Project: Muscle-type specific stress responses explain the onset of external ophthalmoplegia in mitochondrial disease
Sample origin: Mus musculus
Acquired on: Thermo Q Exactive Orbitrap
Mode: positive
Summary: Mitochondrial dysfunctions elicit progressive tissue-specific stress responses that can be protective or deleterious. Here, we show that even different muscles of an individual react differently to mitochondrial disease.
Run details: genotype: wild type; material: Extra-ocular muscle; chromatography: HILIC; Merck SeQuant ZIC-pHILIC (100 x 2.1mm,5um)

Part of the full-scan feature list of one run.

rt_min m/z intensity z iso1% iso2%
10.68 132.116 4.7e6 - - -
10.68 162.113 4.0e6 - - -
10.70 132.080 2.8e7 - - -
10.70 128.018 2.4e7 - - -
10.70 507.121 1.4e7 1 10 -
10.70 215.070 1.0e7 - - -
10.70 132.036 1.0e7 - - -
10.70 132.086 6.5e6 - - -
10.70 465.099 4.0e6 - - -
10.70 632.135 3.9e6 - - -
10.72 308.091 2.4e7 1 12 5
10.72 257.091 5.0e6 - - -
10.72 87.079 2.9e6 - - -
10.74 90.055 7.1e7 1 3 -
10.74 513.175 6.5e6 - - -
10.74 131.917 2.8e6 - - -
10.76 132.067 8.1e6 - - -
10.76 132.088 5.8e6 - - -
10.76 72.055 4.2e6 - - -
10.78 133.074 5.8e7 1 5 -
10.78 132.072 4.0e7 - - -
10.78 519.230 1.6e7 1 21 -
10.78 132.070 1.6e7 - - -
10.78 132.061 9.5e6 - - -
10.78 644.245 3.6e6 1 28 -
10.78 439.160 3.0e6 - - -
10.78 388.160 2.9e6 - - -
10.80 263.146 2.2e8 1 9 1
10.80 132.068 6.3e6 - - -
10.80 132.035 5.7e6 - - -
10.80 249.156 4.6e6 - - -
10.80 650.299 4.2e6 - - -
10.80 361.165 2.9e6 - - -
10.82 525.285 1.3e7 1 19 -
10.84 132.077 5.1e9 1 5 -
10.84 133.074 5.8e7 - - -
10.84 264.143 4.4e6 - - -
10.84 394.215 3.2e6 - - -
10.88 132.085 9.7e6 - - -
10.88 230.096 6.6e6 1 19 -
10.88 87.079 4.2e6 - - -
10.90 148.060 1.8e7 - - -
10.92 147.076 1.3e8 1 5 -
10.92 132.069 7.5e6 - - -
10.92 132.091 6.8e6 - - -
10.92 114.066 6.7e6 - - -
10.92 132.038 6.6e6 - - -
10.92 132.118 6.4e6 - - -
10.92 132.063 4.8e6 - - -
10.92 278.146 3.3e6 - - -
10.94 74.096 8.0e6 - - -
10.94 110.027 6.0e6 - - -
10.94 84.044 5.4e6 - - -
10.94 132.094 3.3e6 - - -
10.94 59.061 2.9e6 - - -
10.95 148.060 9.3e7 - - -
10.95 130.050 7.5e7 1 6 5
10.95 133.061 5.6e6 - - -
10.97 132.086 5.2e6 - - -
10.97 72.055 2.6e6 - - -
11.01 132.077 3.4e9 1 4 -
11.01 148.060 1.3e8 1 6 1
11.01 133.074 3.8e7 - - -
11.01 102.055 3.9e6 - - -
11.11 184.073 6.1e7 - - -
11.11 146.092 1.4e7 1 6 -
11.11 126.022 1.3e7 - - -
11.11 176.055 8.5e6 1 6 -
11.11 104.071 5.0e6 - - -
11.13 132.118 5.1e6 - - -
11.15 133.080 9.7e7 - - -
11.17 162.076 4.3e6 - - -
11.17 59.061 4.1e6 - - -
11.17 185.077 3.3e6 - - -
11.19 227.114 4.4e7 1 11 -
11.19 216.063 1.4e7 1 7 -
11.19 87.044 7.7e6 - - -
11.21 118.086 2.3e7 - - -
11.21 74.096 8.7e6 - - -
11.21 60.081 6.4e6 - - -
11.21 83.060 3.6e6 - - -
11.21 210.087 3.3e6 - - -
11.21 271.104 2.8e6 - - -
11.23 104.071 9.2e7 1 5 1
11.23 156.077 7.1e6 - - -
11.24 90.055 2.1e7 - - -
11.26 173.021 2.8e7 - - -
11.26 134.045 2.2e7 1 6 -
11.28 87.044 1.3e7 1 4 -
11.28 560.079 9.9e6 1 18 -
11.28 306.058 3.0e6 - - -
11.30 86.060 1.3e7 1 4 -
11.30 60.081 5.2e6 - - -
11.30 59.061 3.7e6 - - -
11.32 173.021 3.4e7 1 4 1
11.32 106.050 1.5e7 1 4 -
11.32 106.086 4.7e6 - - -
11.32 98.984 3.6e6 - - -
11.34 489.115 1.5e7 1 15 3
11.34 74.096 7.5e6 - - -
11.34 156.077 7.5e6 - - -
11.34 132.073 3.6e6 - - -
11.34 83.060 3.4e6 - - -
11.36 133.080 2.5e7 - - -
11.36 76.039 1.0e7 - - -
11.36 88.112 2.6e6 - - -
11.40 159.076 1.2e7 - - -
11.42 176.103 5.3e7 - - -
11.42 76.039 1.8e7 1 2 -
11.44 325.043 3.8e6 1 11 3
11.44 224.128 3.1e6 - - -
11.48 106.086 1.6e7 - - -
11.48 106.050 3.5e6 - - -
11.48 86.060 2.8e6 - - -
11.50 176.103 7.5e7 1 6 1
11.50 212.095 2.8e7 1 7 5
11.50 159.076 2.4e7 1 6 1
11.52 74.096 7.5e6 - - -
11.52 59.061 3.0e6 - - -
11.52 137.046 2.6e6 - - -
11.54 88.112 4.9e6 1 6 -
11.55 137.046 1.1e7 - - -
11.55 118.061 6.6e6 - - -
11.55 102.128 3.4e6 1 6 -
11.59 360.150 1.0e7 1 13 -
11.61 158.154 5.3e7 - - -
11.61 156.077 1.5e7 - - -
11.63 118.061 1.1e7 1 3 -
11.63 241.129 3.1e6 1 10 -
11.67 88.112 2.6e6 - - -
11.69 697.101 7.7e6 1 25 5
11.69 74.096 7.4e6 - - -
11.71 349.054 1.1e8 1 11 2
11.71 137.046 4.4e7 1 6 -
11.73 132.077 2.9e8 1 4 -
11.73 147.076 9.3e6 - - -
11.73 90.055 5.1e6 - - -
11.73 83.060 3.5e6 1 4 -
11.73 114.066 3.3e6 - - -
11.73 133.074 3.3e6 - - -
11.73 59.061 2.7e6 - - -
11.73 88.112 2.5e6 - - -
11.75 74.096 8.8e6 - - -
11.79 104.071 4.6e6 - - -
11.81 371.036 4.0e6 1 9 3
11.83 158.154 8.5e7 1 10 -
11.83 146.118 1.0e7 1 8 -
11.85 74.096 8.1e6 - - -
11.85 59.061 2.5e6 - - -
11.87 156.077 2.2e7 - - -
11.87 142.026 7.5e6 1 3 -
11.92 335.074 3.6e6 1 10 3
11.92 104.071 3.2e6 - - -
12.08 104.071 2.8e6 - - -
12.10 142.948 3.0e6 - - -
12.12 522.203 6.5e6 1 20 5
12.16 283.019 7.9e6 1 7 2
12.16 261.037 6.5e6 1 7 2
12.16 243.026 4.5e6 - - -
12.20 527.158 2.7e6 1 18 5
12.22 156.077 1.4e7 - - -
12.24 74.096 8.6e6 - - -
12.24 64.016 4.6e6 - - -
12.24 62.982 2.8e6 - - -
12.26 128.953 5.9e6 - - -
12.28 156.077 2.1e7 - - -
12.28 164.930 5.3e6 - - -
12.32 142.948 8.8e6 - - -
12.32 64.016 5.5e6 - - -
12.37 164.930 7.7e6 - - -
12.37 62.982 7.3e6 - - -
12.37 64.016 6.5e6 - - -
12.43 203.053 6.4e6 1 7 -
12.45 364.065 2.5e6 1 11 -
12.49 156.077 1.2e7 - - -
12.49 62.982 1.1e7 - - -
12.49 74.096 9.1e6 - - -
12.49 234.077 4.2e6 1 7 5
12.51 64.016 1.0e7 - - -
12.55 283.019 2.1e7 1 7 2
12.55 305.098 7.3e6 1 13 2
12.55 327.080 5.4e6 1 13 2
12.55 278.063 5.3e6 1 8 3
12.55 261.037 4.4e6 1 6 2
12.55 114.066 2.8e6 - - -
12.57 305.001 1.1e7 1 7 2
12.57 156.077 1.1e7 - - -
12.57 326.983 3.8e6 1 7 2
12.63 62.982 1.3e7 - - -
12.63 64.016 1.1e7 - - -
12.63 168.946 1.1e7 - - -
12.63 132.077 2.7e6 - - -
12.71 62.982 1.6e7 - - -
12.71 118.086 1.6e7 - - -
12.71 64.016 1.2e7 - - -
12.71 74.096 9.6e6 - - -
12.71 186.912 2.9e6 - - -
12.71 114.066 2.9e6 - - -
12.73 128.953 6.4e7 1 1 -
12.73 168.946 1.4e7 1 1 -
